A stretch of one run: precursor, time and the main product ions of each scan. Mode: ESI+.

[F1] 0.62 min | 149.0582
mz = 92.014; 102.972; 105.034; 119.953; 121.028; 122.018; 125.956; 130.052; 132.007; 149.060
int = 10; 6; 14; 5; 8; 5; 9; 15; 6; 100

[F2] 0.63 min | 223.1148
mz = 117.069; 118.926; 119.073; 123.093; 126.051; 131.046; 134.029; 134.995; 139.069; 140.920; 149.070; 159.066; 159.096; 163.040; 167.949; 170.965; 176.107; 177.017; 177.110; 188.124; 194.123
int = 6; 9; 13; 8; 7; 6; 5; 6; 5; 7; 15; 7; 8; 11; 10; 7; 100; 8; 14; 7; 5

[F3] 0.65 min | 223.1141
mz = 88.037; 98.018; 105.068; 115.058; 118.068; 119.074; 122.089; 130.067; 143.070; 158.098; 163.121; 165.011; 176.107; 177.108; 188.978; 220.998; 223.111
int = 2; 2; 4; 3; 3; 10; 2; 3; 3; 15; 3; 2; 100; 7; 2; 2; 3

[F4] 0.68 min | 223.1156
mz = 103.054; 117.060; 118.066; 119.072; 143.074; 158.097; 176.107; 177.109; 223.117
int = 2; 4; 4; 9; 3; 13; 100; 5; 4

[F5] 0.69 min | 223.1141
mz = 118.067; 119.073; 143.074; 158.096; 159.101; 176.107; 177.109; 178.111; 223.111
int = 3; 11; 3; 16; 2; 100; 7; 3; 5

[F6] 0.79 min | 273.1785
mz = 101.095; 114.040; 128.075; 128.107; 129.109; 132.052; 165.055; 176.974; 178.114; 181.008; 182.115; 193.037; 195.137; 196.109; 210.993; 211.878; 214.078; 226.140; 231.996; 238.001; 242.008; 243.983; 248.988; 250.902; 253.007; 257.097; 264.012; 273.181
int = 7; 20; 6; 100; 13; 7; 7; 5; 8; 6; 6; 7; 6; 6; 11; 9; 6; 9; 6; 11; 10; 7; 8; 7; 7; 7; 15; 42

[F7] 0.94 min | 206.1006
mz = 115.056; 118.065; 132.078; 143.072; 144.080; 146.060; 147.062; 159.094; 170.058; 188.070; 189.074
int = 3; 10; 4; 2; 13; 32; 10; 5; 3; 100; 10

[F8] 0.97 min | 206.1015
mz = 118.065; 130.063; 132.080; 143.073; 144.080; 146.059; 147.062; 159.092; 161.089; 170.062; 188.071; 189.072
int = 9; 4; 10; 7; 12; 26; 5; 8; 2; 3; 100; 8

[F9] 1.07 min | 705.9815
mz = 86.098; 264.913; 333.882; 333.911; 351.072; 386.820; 391.073; 393.992; 403.419; 432.516; 435.976; 439.367; 449.794; 451.439; 454.868; 480.903; 484.795; 490.462; 505.864; 557.041; 577.958; 591.342; 602.036; 634.902; 644.008; 644.991; 675.220; 705.973
int = 4; 7; 5; 5; 6; 8; 5; 5; 9; 7; 6; 7; 7; 6; 7; 7; 6; 5; 9; 5; 5; 6; 13; 6; 100; 9; 5; 11

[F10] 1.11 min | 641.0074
mz = 177.991; 183.962; 253.029; 255.936; 274.937; 283.946; 287.081; 311.203; 318.940; 335.187; 347.325; 350.915; 357.360; 390.846; 400.962; 410.020; 416.839; 449.815; 458.833; 464.923; 479.991; 486.865; 513.355; 520.863; 527.198; 547.762; 602.018; 610.846
int = 70; 72; 57; 43; 54; 67; 43; 41; 41; 39; 46; 39; 43; 48; 54; 50; 61; 54; 48; 37; 59; 74; 54; 57; 50; 41; 100; 39

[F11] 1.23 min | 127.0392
mz = 81.073; 82.068; 84.961; 85.065; 86.956; 99.044; 102.971; 108.044; 109.079; 110.009; 120.959; 120.976; 127.039
int = 8; 7; 45; 8; 7; 6; 18; 7; 10; 7; 7; 13; 100

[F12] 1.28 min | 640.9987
mz = 126.031; 185.965; 203.972; 229.926; 309.042; 320.794; 321.864; 331.214; 331.938; 337.086; 337.897; 338.128; 376.934; 414.782; 492.824; 507.104; 539.927; 551.011; 557.739; 561.630; 567.511; 599.963; 602.022; 603.028; 605.034; 623.533; 637.982; 640.994
int = 58; 33; 42; 44; 29; 44; 39; 36; 27; 45; 41; 27; 39; 48; 42; 35; 26; 29; 30; 35; 29; 29; 100; 50; 26; 26; 27; 67

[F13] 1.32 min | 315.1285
mz = 149.010; 149.058; 150.060; 153.092; 185.093; 197.081; 197.972; 198.939; 206.074; 213.121; 217.038; 227.060; 229.058; 249.909; 263.073; 267.908; 271.175; 296.966; 300.168; 311.851; 313.200
int = 7; 100; 13; 10; 8; 7; 11; 6; 5; 5; 6; 8; 5; 7; 13; 8; 6; 6; 8; 6; 5

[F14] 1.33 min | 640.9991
mz = 131.957; 189.933; 291.863; 292.842; 332.022; 351.856; 357.236; 390.814; 418.388; 419.048; 423.178; 430.481; 437.961; 456.094; 468.254; 474.002; 479.237; 495.928; 523.855; 532.802; 541.943; 564.134; 565.627; 574.978; 583.842; 602.024; 617.953; 640.997
int = 29; 20; 28; 26; 23; 28; 23; 23; 22; 20; 27; 34; 26; 29; 23; 20; 23; 27; 21; 36; 29; 26; 23; 38; 27; 21; 29; 100

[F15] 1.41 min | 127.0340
mz = 84.959; 85.945; 85.964; 102.971; 109.031; 127.038
int = 86; 5; 10; 25; 13; 100

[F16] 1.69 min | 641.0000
mz = 145.076; 187.076; 227.990; 238.014; 256.888; 260.938; 288.939; 304.993; 323.956; 353.239; 389.970; 396.124; 400.962; 413.962; 415.045; 468.311; 477.530; 519.160; 521.884; 525.912; 531.762; 539.978; 543.257; 562.019; 589.121; 602.010; 603.440; 641.000
int = 46; 43; 43; 63; 63; 48; 52; 48; 44; 52; 43; 37; 52; 43; 41; 41; 61; 48; 59; 59; 44; 52; 39; 69; 46; 100; 48; 78

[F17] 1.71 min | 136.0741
mz = 105.034; 116.907; 116.987; 129.993; 133.982; 136.075
int = 35; 7; 5; 7; 6; 100

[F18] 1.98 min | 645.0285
mz = 190.062; 224.915; 315.927; 330.080; 339.220; 357.230; 362.989; 370.148; 392.334; 406.877; 425.815; 437.378; 437.456; 466.935; 484.040; 486.797; 519.000; 553.249; 554.074; 581.741; 624.865; 632.243; 638.977; 640.332; 645.024
int = 32; 26; 37; 41; 46; 29; 28; 35; 38; 41; 37; 44; 41; 24; 37; 32; 24; 24; 34; 31; 38; 60; 25; 37; 100

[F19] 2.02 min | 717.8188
mz = 119.082; 138.055; 139.057; 168.066; 169.071; 186.081; 204.086; 209.094; 231.105; 233.124; 261.129; 286.147; 366.139; 367.153; 374.902; 377.012; 445.120; 495.417; 503.584; 589.316; 618.770; 622.032; 627.111; 630.793; 650.556; 657.372; 704.358; 705.371
int = 11; 100; 10; 73; 9; 17; 92; 8; 10; 15; 17; 10; 77; 20; 8; 9; 8; 9; 11; 10; 9; 8; 9; 8; 11; 9; 17; 11

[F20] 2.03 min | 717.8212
mz = 126.058; 138.053; 141.077; 144.064; 145.061; 168.067; 169.070; 186.071; 202.103; 204.086; 205.092; 261.124; 314.015; 329.172; 345.182; 366.137; 367.137; 368.147; 426.226; 527.134; 553.913; 571.287; 572.196; 589.541; 622.025; 632.906; 704.365; 706.364
int = 9; 100; 7; 12; 8; 21; 24; 32; 10; 56; 9; 14; 8; 8; 9; 87; 25; 8; 15; 12; 9; 12; 10; 11; 9; 8; 26; 9

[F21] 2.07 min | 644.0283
mz = 142.040; 258.134; 274.079; 285.941; 288.933; 290.936; 367.074; 367.928; 375.919; 390.923; 428.856; 452.160; 476.982; 480.580; 483.112; 486.953; 496.161; 499.732; 522.766; 526.393; 558.620; 563.118; 582.029; 596.682; 602.005; 603.021; 633.285; 641.000
int = 29; 30; 36; 31; 40; 27; 34; 30; 55; 39; 38; 36; 31; 29; 32; 30; 34; 35; 27; 38; 42; 39; 31; 34; 51; 47; 43; 100

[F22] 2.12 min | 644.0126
mz = 168.063; 250.936; 269.939; 291.022; 313.204; 324.169; 352.020; 357.155; 360.113; 379.037; 411.925; 431.048; 439.988; 446.036; 466.458; 476.218; 518.010; 537.925; 550.902; 553.964; 561.996; 583.033; 602.026; 612.860; 623.019; 641.017; 641.489; 644.010
int = 7; 8; 9; 8; 7; 8; 8; 7; 11; 6; 6; 9; 7; 9; 6; 7; 6; 6; 7; 8; 7; 13; 8; 6; 9; 11; 15; 100

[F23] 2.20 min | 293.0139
mz = 91.056; 115.961; 135.078; 156.013; 158.005; 163.090; 191.024; 207.032; 217.036; 228.959; 245.983; 246.904; 248.963; 249.067; 257.973; 265.919; 267.249; 274.118; 290.000; 293.011
int = 10; 8; 10; 12; 9; 6; 7; 8; 8; 6; 7; 6; 8; 5; 8; 5; 10; 10; 6; 100

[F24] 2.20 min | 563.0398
mz = 91.996; 92.050; 144.068; 156.012; 189.005; 271.025; 293.014; 294.011; 295.006; 295.075; 312.027; 319.132; 326.889; 326.991; 344.972; 363.014; 371.079; 371.917; 379.197; 397.200; 402.368; 403.147; 425.502; 442.987; 448.251; 459.471; 479.523; 501.964
int = 10; 9; 6; 16; 6; 11; 100; 17; 13; 7; 7; 7; 6; 5; 7; 5; 7; 7; 12; 6; 8; 7; 6; 7; 6; 9; 7; 8

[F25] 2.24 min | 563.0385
mz = 108.046; 129.099; 138.057; 167.149; 186.073; 195.976; 199.066; 253.992; 256.121; 267.923; 293.013; 294.015; 295.006; 309.087; 330.924; 334.002; 357.009; 363.015; 363.202; 392.937; 417.099; 467.218; 481.023; 517.767; 522.425; 526.969; 535.238; 541.604
int = 6; 7; 7; 6; 9; 6; 8; 7; 7; 6; 100; 24; 9; 9; 6; 9; 6; 22; 9; 7; 8; 11; 6; 7; 7; 8; 6; 7

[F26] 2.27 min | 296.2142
mz = 79.056; 95.085; 125.984; 136.117; 139.076; 141.127; 158.073; 158.116; 160.052; 166.094; 169.120; 179.151; 184.075; 197.068; 201.989; 212.026; 216.891; 220.964; 229.073; 230.161; 235.026; 236.120; 251.235; 251.267; 254.919; 261.182; 291.074; 296.214
int = 3; 3; 3; 2; 7; 3; 3; 2; 3; 4; 3; 2; 2; 4; 3; 3; 3; 2; 3; 3; 3; 4; 3; 4; 2; 3; 4; 100

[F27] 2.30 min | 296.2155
mz = 83.047; 98.058; 98.095; 99.082; 112.115; 114.091; 116.074; 128.105; 130.090; 141.115; 151.113; 157.108; 158.118; 165.126; 166.083; 169.167; 194.160; 200.008; 230.122; 233.979; 238.176; 250.935; 252.055; 261.114; 266.100; 267.194; 283.334; 296.215
int = 2; 2; 2; 4; 2; 3; 3; 2; 1; 2; 2; 2; 10; 1; 1; 2; 2; 1; 1; 2; 2; 3; 2; 3; 2; 1; 2; 100

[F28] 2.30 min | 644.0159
mz = 92.044; 164.929; 206.969; 219.141; 280.072; 351.186; 355.074; 363.013; 380.884; 401.886; 406.479; 409.242; 426.085; 451.150; 486.526; 499.150; 511.931; 515.965; 553.112; 561.995; 582.916; 600.940; 601.936; 602.027; 612.004; 637.699; 641.001; 644.014
int = 5; 6; 5; 6; 5; 6; 6; 8; 6; 7; 5; 6; 6; 6; 7; 5; 6; 6; 5; 5; 5; 6; 7; 6; 6; 6; 7; 100

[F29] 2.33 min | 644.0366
mz = 117.033; 176.981; 244.918; 245.064; 255.031; 296.870; 306.936; 329.161; 337.114; 375.363; 460.139; 477.151; 490.086; 493.023; 499.229; 500.276; 513.181; 530.270; 533.443; 543.130; 563.958; 574.069; 612.524; 622.039; 630.479; 630.994; 636.304; 641.000
int = 29; 42; 42; 34; 34; 33; 44; 32; 32; 44; 32; 45; 48; 44; 34; 40; 32; 44; 34; 37; 32; 36; 42; 42; 36; 44; 30; 100

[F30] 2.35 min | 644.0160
mz = 126.057; 127.085; 134.015; 203.118; 233.947; 270.111; 294.928; 305.016; 306.015; 306.899; 332.221; 391.081; 395.955; 402.316; 436.843; 461.688; 466.517; 472.970; 477.397; 485.410; 492.854; 495.308; 521.937; 567.729; 597.433; 641.002; 641.237; 644.015
int = 6; 6; 8; 6; 8; 7; 8; 9; 8; 6; 7; 6; 7; 6; 6; 8; 7; 7; 6; 6; 8; 7; 7; 6; 7; 18; 6; 100

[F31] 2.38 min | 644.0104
mz = 274.092; 285.176; 292.122; 319.203; 336.932; 337.100; 357.076; 396.949; 407.023; 438.009; 451.129; 473.785; 478.976; 489.122; 511.007; 522.115; 530.329; 538.833; 540.007; 540.081; 548.876; 568.824; 571.753; 591.077; 602.019; 603.908; 609.938; 644.015
int = 4; 6; 5; 4; 6; 3; 5; 3; 5; 4; 5; 4; 4; 4; 3; 4; 7; 3; 8; 6; 5; 4; 4; 4; 7; 5; 5; 100

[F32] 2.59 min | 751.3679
mz = 126.055; 138.055; 144.064; 168.066; 169.071; 171.115; 181.098; 186.075; 199.107; 204.087; 205.092; 227.177; 234.109; 294.183; 312.200; 366.138; 367.144; 368.141; 407.262; 426.237; 538.357; 545.291; 546.290; 547.298; 589.318; 589.815; 670.342; 670.834
int = 11; 76; 10; 30; 4; 4; 7; 15; 13; 64; 8; 5; 6; 10; 6; 100; 24; 6; 6; 7; 7; 28; 19; 8; 8; 6; 9; 7

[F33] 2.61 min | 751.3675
mz = 126.054; 138.055; 139.056; 144.066; 168.065; 181.097; 186.077; 187.147; 199.182; 204.085; 205.088; 227.177; 228.131; 234.107; 294.178; 366.138; 367.141; 368.145; 528.274; 545.296; 546.295; 589.313; 589.820; 670.342; 670.842; 671.330; 731.277; 751.362
int = 13; 52; 8; 7; 31; 7; 18; 7; 6; 57; 5; 5; 5; 8; 5; 100; 20; 7; 5; 29; 10; 5; 5; 8; 8; 4; 7; 9

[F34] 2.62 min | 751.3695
mz = 126.051; 129.051; 138.055; 139.057; 140.061; 166.819; 168.065; 181.096; 186.077; 199.108; 200.182; 204.086; 312.196; 366.036; 366.139; 367.139; 426.229; 427.224; 519.175; 528.192; 528.253; 545.285; 546.291; 569.203; 575.584; 647.357; 670.851; 751.363
int = 26; 14; 60; 13; 11; 12; 34; 20; 70; 23; 11; 55; 25; 10; 100; 32; 10; 11; 11; 12; 12; 53; 10; 17; 12; 10; 17; 14

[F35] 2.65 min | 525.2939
mz = 159.088; 196.080; 223.156; 252.893; 255.019; 264.950; 264.977; 308.136; 312.167; 315.030; 336.915; 348.965; 356.890; 365.054; 369.053; 404.906; 413.225; 414.971; 424.251; 429.744; 433.262; 438.077; 457.173; 459.130; 500.604; 500.867; 503.575; 525.289
int = 8; 9; 6; 8; 6; 8; 7; 8; 11; 6; 9; 8; 6; 7; 8; 8; 8; 9; 8; 6; 8; 7; 8; 11; 6; 6; 10; 100

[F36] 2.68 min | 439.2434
mz = 119.048; 125.072; 147.044; 148.049; 167.025; 171.040; 204.105; 221.134; 238.086; 250.996; 260.052; 261.088; 275.176; 279.985; 292.201; 293.206; 295.220; 298.146; 302.041; 319.191; 327.152; 329.175; 341.107; 363.063; 392.019; 404.150; 422.165; 439.243
int = 21; 5; 100; 6; 6; 5; 57; 12; 5; 5; 5; 6; 18; 5; 72; 5; 5; 7; 5; 5; 6; 5; 5; 7; 6; 5; 6; 35

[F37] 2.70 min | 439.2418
mz = 119.049; 147.003; 147.044; 152.996; 158.927; 169.981; 182.993; 198.943; 201.055; 203.119; 204.101; 210.111; 218.121; 221.069; 230.048; 275.175; 292.145; 292.172; 292.202; 293.204; 294.200; 323.086; 394.996; 421.206; 422.160; 424.167; 437.131; 439.246
int = 10; 5; 100; 5; 5; 5; 5; 5; 11; 8; 56; 7; 8; 4; 5; 13; 6; 9; 84; 22; 6; 5; 7; 6; 9; 5; 6; 28

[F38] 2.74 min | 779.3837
mz = 126.056; 138.054; 144.067; 168.066; 204.086; 205.091; 229.152; 235.933; 250.019; 268.169; 282.984; 288.094; 366.085; 366.143; 410.824; 426.240; 455.170; 476.257; 512.221; 540.007; 545.286; 578.830; 588.313; 626.529; 633.235; 646.967; 680.555; 757.417
int = 23; 39; 7; 18; 20; 9; 7; 7; 7; 8; 8; 7; 8; 100; 8; 7; 8; 8; 8; 7; 20; 7; 7; 8; 8; 7; 8; 7

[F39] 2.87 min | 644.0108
mz = 126.051; 185.172; 204.973; 205.096; 267.105; 278.185; 290.083; 375.327; 394.951; 403.895; 407.081; 407.143; 418.143; 442.222; 446.353; 453.157; 488.092; 519.521; 523.725; 539.024; 541.002; 588.957; 602.026; 603.035; 611.725; 612.579; 640.998; 644.009
int = 7; 6; 7; 6; 5; 8; 8; 6; 6; 6; 6; 6; 11; 6; 6; 6; 8; 7; 6; 7; 7; 8; 19; 6; 7; 7; 13; 100

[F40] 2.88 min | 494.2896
mz = 119.050; 128.106; 147.045; 148.046; 180.130; 203.119; 204.102; 205.109; 206.119; 211.083; 221.123; 234.113; 251.152; 275.175; 301.116; 319.128; 330.212; 331.191; 348.186; 348.228; 349.230; 350.236; 355.021; 412.794; 416.653; 421.196; 421.221; 491.597
int = 10; 92; 75; 11; 6; 12; 56; 6; 7; 7; 7; 7; 5; 41; 10; 6; 23; 5; 7; 100; 30; 8; 7; 6; 6; 6; 6; 6

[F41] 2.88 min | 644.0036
mz = 177.064; 186.068; 276.985; 295.069; 314.068; 360.091; 382.951; 417.021; 426.356; 443.067; 454.170; 455.988; 457.073; 461.708; 464.956; 466.841; 478.486; 483.507; 483.967; 490.885; 498.116; 518.013; 520.712; 535.304; 541.278; 562.963; 602.060; 608.507
int = 49; 69; 47; 100; 78; 47; 53; 61; 49; 55; 59; 55; 53; 53; 73; 59; 59; 55; 63; 53; 73; 57; 53; 47; 59; 49; 88; 59

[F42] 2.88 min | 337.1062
mz = 86.097; 110.056; 117.069; 142.993; 143.084; 147.000; 163.074; 166.128; 176.107; 177.103; 178.118; 180.130; 187.817; 215.058; 216.005; 231.049; 236.897; 252.083; 273.119; 294.124; 301.782; 304.111; 315.150; 328.926; 332.069; 335.149; 335.231; 337.104
int = 4; 3; 4; 4; 4; 3; 3; 5; 20; 3; 4; 3; 2; 4; 4; 3; 3; 3; 3; 2; 4; 3; 4; 2; 2; 5; 3; 100

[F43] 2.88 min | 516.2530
mz = 127.092; 164.079; 193.099; 207.106; 245.044; 255.078; 258.161; 260.026; 272.057; 295.193; 314.866; 333.162; 341.239; 342.869; 355.217; 428.102; 431.034; 435.532; 436.479; 439.493; 440.879; 444.069; 451.963; 464.140; 475.128; 488.077; 499.118; 516.246
int = 8; 8; 11; 8; 11; 8; 10; 8; 10; 8; 8; 9; 8; 13; 9; 7; 9; 8; 8; 9; 10; 9; 11; 8; 7; 7; 9; 100

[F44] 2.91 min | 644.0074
mz = 185.107; 230.094; 244.923; 267.060; 290.003; 300.989; 313.062; 345.146; 350.017; 381.884; 396.880; 406.054; 423.499; 434.271; 468.802; 485.166; 488.813; 500.594; 513.128; 521.537; 540.857; 552.284; 565.031; 581.133; 597.399; 640.997; 641.579; 644.013
int = 5; 4; 4; 4; 4; 4; 4; 5; 4; 4; 4; 4; 5; 4; 4; 5; 4; 4; 5; 4; 7; 11; 5; 4; 4; 8; 4; 100

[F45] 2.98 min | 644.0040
mz = 118.085; 167.038; 247.022; 296.174; 317.912; 353.935; 354.837; 363.699; 364.448; 375.394; 409.089; 478.945; 485.922; 500.610; 501.325; 503.034; 517.082; 539.389; 556.231; 598.468; 617.901; 623.069; 628.328; 641.012; 641.065; 641.158; 641.504; 644.009
int = 4; 3; 3; 3; 4; 4; 5; 4; 4; 4; 4; 4; 4; 5; 6; 5; 4; 4; 5; 5; 4; 4; 4; 12; 6; 6; 8; 100

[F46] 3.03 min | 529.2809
mz = 147.044; 155.082; 204.101; 205.102; 210.895; 211.028; 218.114; 238.034; 275.057; 275.171; 323.105; 355.140; 368.063; 375.017; 383.083; 406.787; 418.191; 421.215; 422.219; 423.214; 427.129; 455.004; 488.118; 490.493; 499.133; 499.242; 500.139; 529.281
int = 27; 6; 59; 6; 6; 4; 9; 4; 5; 9; 9; 9; 4; 6; 5; 5; 4; 29; 18; 5; 5; 6; 5; 5; 6; 6; 9; 100

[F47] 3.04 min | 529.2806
mz = 147.046; 147.074; 165.198; 175.123; 202.071; 204.103; 205.105; 208.937; 218.117; 238.053; 275.173; 287.170; 289.133; 331.013; 350.147; 355.119; 407.434; 410.456; 421.211; 422.222; 444.716; 460.254; 467.495; 486.284; 499.084; 511.307; 516.544; 529.280
int = 93; 14; 11; 10; 8; 61; 18; 9; 12; 9; 23; 10; 13; 8; 12; 12; 15; 9; 90; 17; 11; 10; 9; 10; 10; 11; 10; 100

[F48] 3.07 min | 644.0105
mz = 171.070; 269.097; 270.989; 297.147; 328.999; 333.085; 353.085; 380.144; 388.995; 408.085; 433.760; 445.335; 451.021; 465.133; 476.870; 485.393; 497.167; 516.945; 522.913; 542.877; 562.013; 592.241; 621.963; 637.332; 641.003; 641.463; 642.318; 644.010
int = 9; 12; 9; 8; 9; 7; 9; 7; 10; 8; 7; 8; 8; 8; 9; 8; 11; 7; 14; 9; 10; 9; 8; 11; 7; 11; 8; 100

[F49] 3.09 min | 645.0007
mz = 115.087; 126.088; 183.089; 208.974; 271.062; 298.137; 315.034; 337.110; 354.907; 388.014; 406.024; 410.173; 410.963; 429.247; 432.210; 438.839; 446.030; 448.742; 448.992; 498.161; 499.481; 510.400; 531.717; 548.086; 555.157; 578.128; 610.350; 641.514
int = 80; 59; 61; 76; 61; 54; 100; 59; 54; 59; 76; 59; 59; 61; 78; 54; 71; 71; 56; 73; 66; 66; 68; 59; 59; 66; 93; 54

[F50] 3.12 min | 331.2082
mz = 89.057; 112.076; 117.053; 149.060; 163.089; 183.088; 185.043; 197.080; 200.132; 215.022; 225.128; 226.078; 236.981; 240.880; 246.953; 251.031; 255.064; 255.123; 258.951; 265.076; 269.834; 278.094; 283.016; 323.049; 329.149; 329.193; 329.227; 331.211
int = 7; 9; 7; 17; 8; 7; 7; 7; 7; 7; 7; 11; 7; 7; 7; 7; 7; 7; 11; 8; 7; 9; 9; 8; 7; 14; 14; 100

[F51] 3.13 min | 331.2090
mz = 125.114; 129.080; 149.049; 149.064; 150.060; 157.019; 167.073; 185.054; 187.117; 195.103; 204.842; 211.083; 241.082; 254.202; 255.120; 257.146; 261.098; 267.047; 268.936; 288.077; 301.115; 310.092; 310.113; 312.202; 313.160; 320.881; 329.199; 331.209
int = 6; 8; 12; 17; 7; 7; 8; 6; 8; 8; 10; 8; 9; 7; 6; 8; 14; 8; 7; 7; 16; 12; 9; 9; 7; 6; 29; 100

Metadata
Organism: Homo sapiens
Mass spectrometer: impact
Study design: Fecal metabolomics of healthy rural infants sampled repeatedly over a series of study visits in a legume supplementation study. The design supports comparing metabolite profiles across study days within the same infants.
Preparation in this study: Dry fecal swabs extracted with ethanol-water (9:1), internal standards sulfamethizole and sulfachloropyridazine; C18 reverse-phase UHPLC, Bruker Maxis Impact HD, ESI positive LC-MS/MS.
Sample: time: day 0; material: feces; clinical group: healthy; extract: ethanol-water (9:1); method: C18 reverse phase, ESI positive, Maxis Impact HD
Dataset: Malawi Legume Study
